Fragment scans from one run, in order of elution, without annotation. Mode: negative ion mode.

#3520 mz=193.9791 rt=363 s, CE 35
40.797,9%
43.933,8%
48.509,10%
50.822,12%
62.569,9%
63.211,10%
70.946,100%
77.447,10%
79.627,9%
146.400,10%
149.597,15%
149.606,17%
149.615,25%
149.626,20%
149.635,14%
149.646,14%
178.299,10%
178.551,10%

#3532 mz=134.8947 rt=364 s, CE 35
75.008,2%
99.925,72%
134.894,100%

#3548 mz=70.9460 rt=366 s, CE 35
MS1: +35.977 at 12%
40.069,78%
42.492,100%
44.581,83%
45.408,85%
45.457,89%
53.213,88%
63.481,97%
64.873,82%
68.227,84%

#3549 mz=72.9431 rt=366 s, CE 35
41.536,85%
44.022,93%
45.440,94%
45.683,97%
46.716,100%
47.377,83%
50.324,92%
50.772,87%
50.790,86%
61.926,95%
65.845,91%

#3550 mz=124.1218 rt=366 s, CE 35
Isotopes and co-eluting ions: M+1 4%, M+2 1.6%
66.035,25%
72.079,11%
94.029,22%
124.121,100%

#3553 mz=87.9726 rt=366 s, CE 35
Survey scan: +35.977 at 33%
41.998,100%
42.039,32%
81.995,23%

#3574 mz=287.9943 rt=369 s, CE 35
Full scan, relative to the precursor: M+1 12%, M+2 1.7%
59.013,100%
96.960,4%
143.951,3%

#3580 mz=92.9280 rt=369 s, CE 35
42.987,2%
44.025,2%
46.011,3%
59.013,100%
60.017,7%
64.006,4%
65.014,12%
65.998,3%
92.928,27%

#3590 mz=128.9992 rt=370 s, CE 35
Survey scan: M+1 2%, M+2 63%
41.003,62%
41.998,79%
42.064,33%
57.034,100%
59.014,60%
63.003,31%
67.018,49%
71.013,32%
85.029,79%
111.045,48%

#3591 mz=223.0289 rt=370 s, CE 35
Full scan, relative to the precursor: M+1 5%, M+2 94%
46.069,6%
59.013,78%
70.946,100%
76.006,5%
140.015,6%
145.890,6%
162.101,6%
164.954,5%

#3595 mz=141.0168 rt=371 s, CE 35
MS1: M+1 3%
59.013,100%

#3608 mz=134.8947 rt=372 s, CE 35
99.925,67%
134.894,100%

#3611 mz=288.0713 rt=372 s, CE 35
59.013,100%
96.960,17%
117.034,8%
143.951,3%
222.049,2%
235.063,2%
236.071,3%

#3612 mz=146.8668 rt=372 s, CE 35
41.998,16%
50.931,6%
57.975,7%
59.013,17%
61.988,100%
64.901,6%
66.926,7%
109.868,6%
117.873,6%
146.866,62%

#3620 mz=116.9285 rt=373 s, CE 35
59.013,3%
73.029,3%
99.925,100%
116.928,58%

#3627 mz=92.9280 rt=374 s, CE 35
59.013,100%
60.017,8%
64.006,2%
65.014,8%
65.998,3%
92.928,43%

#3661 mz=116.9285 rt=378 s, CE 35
43.019,3%
59.013,53%
71.050,4%
73.029,4%
100.925,100%

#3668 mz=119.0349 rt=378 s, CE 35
59.013,100%

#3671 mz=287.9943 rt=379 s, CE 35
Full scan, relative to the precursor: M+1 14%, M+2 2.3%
59.013,100%
143.951,3%

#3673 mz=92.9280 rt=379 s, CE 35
45.978,2%
59.013,100%
60.017,8%
64.006,4%
65.014,8%
65.998,4%
92.928,31%

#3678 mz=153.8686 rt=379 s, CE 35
41.014,3%
41.998,100%
43.002,3%
68.996,3%
82.030,3%
84.020,3%
97.028,3%
110.024,3%
118.899,3%
153.868,28%

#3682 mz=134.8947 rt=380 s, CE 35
99.925,71%
134.894,100%

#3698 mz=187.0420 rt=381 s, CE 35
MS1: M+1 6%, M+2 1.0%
42.999,44%
71.013,10%
89.024,2%
115.020,100%
187.041,19%

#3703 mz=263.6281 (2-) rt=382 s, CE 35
74.024,91%
75.028,2%
79.957,2%
96.960,81%
98.955,3%
263.627,100%
329.142,4%
355.158,2%
453.231,15%
454.234,4%

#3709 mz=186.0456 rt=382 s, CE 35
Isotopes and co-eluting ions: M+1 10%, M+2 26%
42.003,42%
71.013,8%
114.024,100%
115.020,4%
186.045,18%

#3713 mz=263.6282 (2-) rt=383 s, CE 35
74.024,100%
75.028,8%
79.957,2%
96.960,80%
97.959,3%
98.955,12%
98.964,3%
178.296,2%
265.129,7%
330.146,3%
454.236,11%
455.233,3%

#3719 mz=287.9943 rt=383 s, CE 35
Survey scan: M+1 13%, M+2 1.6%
59.013,100%
143.951,3%

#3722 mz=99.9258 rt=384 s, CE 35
59.013,100%
99.925,6%

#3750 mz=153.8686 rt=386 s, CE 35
41.998,26%
54.945,9%
68.995,10%
88.000,9%
93.863,7%
96.047,7%
97.028,18%
118.899,21%
121.108,8%
151.026,8%
151.921,9%
153.868,100%

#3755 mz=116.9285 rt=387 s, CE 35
43.019,4%
59.013,4%
71.050,2%
73.029,2%
99.925,100%
116.928,56%

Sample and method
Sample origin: Homo sapiens
Mass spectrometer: Thermo Orbitrap Fusion Lumos Tribrid
Clinical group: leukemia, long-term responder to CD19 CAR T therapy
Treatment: CD19 CAR T cell therapy
Time: day 28 after CAR T infusion
Method: HILIC negative
Material: bone marrow serum
Sample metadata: outcome: Long-term responders
Dataset: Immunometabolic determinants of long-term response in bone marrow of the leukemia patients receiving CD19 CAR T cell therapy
